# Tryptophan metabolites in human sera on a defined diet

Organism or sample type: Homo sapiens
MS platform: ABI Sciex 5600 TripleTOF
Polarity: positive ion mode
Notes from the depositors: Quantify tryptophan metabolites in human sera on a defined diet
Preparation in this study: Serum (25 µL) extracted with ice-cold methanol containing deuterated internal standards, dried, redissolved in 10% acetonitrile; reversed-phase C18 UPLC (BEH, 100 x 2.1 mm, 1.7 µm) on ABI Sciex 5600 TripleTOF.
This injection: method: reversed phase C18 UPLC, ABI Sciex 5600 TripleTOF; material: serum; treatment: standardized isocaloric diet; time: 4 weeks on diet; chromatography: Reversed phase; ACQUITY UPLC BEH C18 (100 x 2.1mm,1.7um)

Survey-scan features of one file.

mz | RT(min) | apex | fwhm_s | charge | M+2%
294.277 | 14.99 | 1.8e3 | 9 | - | -
375.295 | 14.99 | 1.7e3 | 7 | - | -
163.128 | 14.99 | 1.7e3 | 9 | - | -
95.093 | 14.99 | 1.5e3 | 28 | - | -
352.287 | 15.03 | 1.3e5 | 14 | 1 | 3
350.272 | 15.03 | 1.3e4 | 7 | 1 | -
193.128 | 15.03 | 6.5e3 | 7 | - | -
368.264 | 15.03 | 2.6e3 | 18 | - | -
164.121 | 15.03 | 2.2e3 | 7 | - | -
413.317 | 15.07 | 6.4e3 | 14 | 1 | -
401.339 | 15.07 | 3.5e3 | 11 | 1 | -
441.339 | 15.07 | 2.3e3 | 16 | 1 | -
186.168 | 15.10 | 1.5e4 | 9 | - | -
169.139 | 15.10 | 6.1e3 | 11 | - | -
482.381 | 15.10 | 3.9e3 | 9 | - | -
493.339 | 15.18 | 1.8e4 | 7 | 1 | -
54.012 | 15.18 | 1.2e4 | 11 | - | -
471.354 | 15.18 | 7.0e3 | 14 | - | -
56.053 | 15.18 | 1.6e3 | 9 | - | -
122.107 | 15.18 | 1.5e3 | 14 | - | -
180.118 | 15.18 | 1.5e3 | 11 | - | -
375.367 | 15.22 | 4.8e3 | 9 | 1 | -
352.288 | 15.26 | 9.9e4 | 7 | 1 | 3
172.151 | 15.26 | 3.8e4 | 7 | 1 | -
194.136 | 15.26 | 3.7e4 | 7 | 1 | -
165.129 | 15.26 | 2.8e4 | 7 | - | -
306.276 | 15.26 | 2.8e4 | 7 | 1 | -
155.122 | 15.26 | 2.4e4 | 7 | - | -
188.148 | 15.26 | 2.4e4 | 7 | 1 | -
193.128 | 15.26 | 1.5e4 | 7 | - | -
210.133 | 15.26 | 1.2e4 | 7 | 1 | -
109.110 | 15.26 | 1.2e4 | 7 | - | -
170.135 | 15.26 | 9.6e3 | 7 | - | -
171.119 | 15.26 | 7.9e3 | 7 | - | -
142.136 | 15.26 | 7.8e3 | 7 | - | -
153.106 | 15.26 | 6.1e3 | 7 | 1 | -
312.290 | 15.26 | 5.9e3 | 7 | - | -
164.121 | 15.26 | 5.3e3 | 7 | - | -
125.107 | 15.26 | 4.8e3 | 7 | - | -
135.093 | 15.26 | 4.1e3 | 7 | - | -
254.277 | 15.26 | 4.1e3 | 7 | - | -
278.278 | 15.26 | 3.1e3 | 7 | - | -
368.264 | 15.26 | 2.7e3 | 7 | - | -
67.059 | 15.26 | 1.7e3 | 7 | - | -
97.109 | 15.26 | 1.7e3 | 7 | - | -
294.277 | 15.26 | 1.7e3 | 7 | - | -
107.094 | 15.26 | 1.6e3 | 9 | - | -
150.103 | 15.26 | 1.5e3 | 14 | - | -
310.346 | 15.33 | 1.2e5 | 21 | - | -
311.351 | 15.33 | 5.0e4 | 14 | - | -
333.319 | 15.33 | 1.2e4 | 9 | 1 | 4
409.306 | 15.33 | 3.2e3 | 14 | - | -
293.317 | 15.33 | 3.2e3 | 11 | 1 | -
332.333 | 15.33 | 2.0e3 | 16 | - | -
315.293 | 15.37 | 3.3e3 | 18 | 2 | -
482.384 | 15.41 | 1.8e4 | 9 | 1 | 4
95.093 | 15.41 | 1.8e3 | 9 | - | -
54.012 | 15.45 | 1.2e4 | 28 | - | -
281.695 | 15.45 | 2.8e3 | 11 | - | -
60.048 | 15.45 | 1.9e3 | 28 | - | -
254.276 | 15.49 | 2.2e3 | 16 | 1 | -
56.053 | 15.49 | 1.9e3 | 23 | - | -
312.360 | 15.56 | 7.3e3 | 28 | 1 | 7
421.307 | 15.60 | 3.8e3 | 9 | 1 | -
181.177 | 15.60 | 2.0e3 | 16 | 1 | -
399.322 | 15.60 | 1.8e3 | 16 | - | -
473.405 | 15.60 | 1.6e3 | 18 | 1 | -
352.288 | 15.64 | 4.2e3 | 7 | 1 | -
283.295 | 15.68 | 1.3e5 | 11 | 1 | 3
265.282 | 15.68 | 8.5e4 | 14 | 1 | 3
247.270 | 15.68 | 1.8e4 | 14 | 1 | 3
369.396 | 15.68 | 1.7e4 | 16 | 1 | 5
213.208 | 15.68 | 5.4e3 | 16 | 1 | 6
199.191 | 15.68 | 5.2e3 | 14 | 1 | -
227.226 | 15.68 | 4.4e3 | 16 | 1 | -
185.173 | 15.68 | 4.1e3 | 16 | - | -
366.306 | 15.68 | 3.0e3 | 11 | 1 | -
157.138 | 15.68 | 2.6e3 | 16 | 1 | -
331.303 | 15.68 | 2.2e3 | 11 | - | -
241.243 | 15.68 | 2.1e3 | 16 | - | -
143.120 | 15.68 | 1.9e3 | 18 | 1 | -
209.212 | 15.68 | 1.6e3 | 21 | 1 | -
321.278 | 15.68 | 1.6e3 | 14 | - | -
195.195 | 15.68 | 1.5e3 | 18 | 1 | -
427.357 | 15.68 | 1.5e3 | 18 | 1 | -
167.160 | 15.68 | 1.4e3 | 18 | 1 | -
348.329 | 15.72 | 1.7e4 | 9 | 1 | 5
242.275 | 15.72 | 1.1e4 | 7 | - | -
326.344 | 15.72 | 6.1e3 | 9 | 1 | -
414.320 | 15.72 | 3.8e3 | 32 | 1 | -
171.155 | 15.72 | 3.5e3 | 16 | 1 | -
308.331 | 15.72 | 3.2e3 | 9 | 1 | -
380.256 | 15.72 | 2.9e3 | 14 | 1 | 47
423.324 | 15.72 | 2.4e3 | 7 | - | -
339.223 | 15.72 | 1.8e3 | 18 | 1 | 55
279.264 | 15.72 | 1.6e3 | 18 | - | -
389.313 | 15.72 | 1.5e3 | 9 | - | -
469.447 | 15.76 | 7.9e3 | 11 | 1 | 7
491.432 | 15.76 | 4.3e3 | 14 | 1 | 10
305.280 | 15.76 | 1.6e3 | 21 | - | -
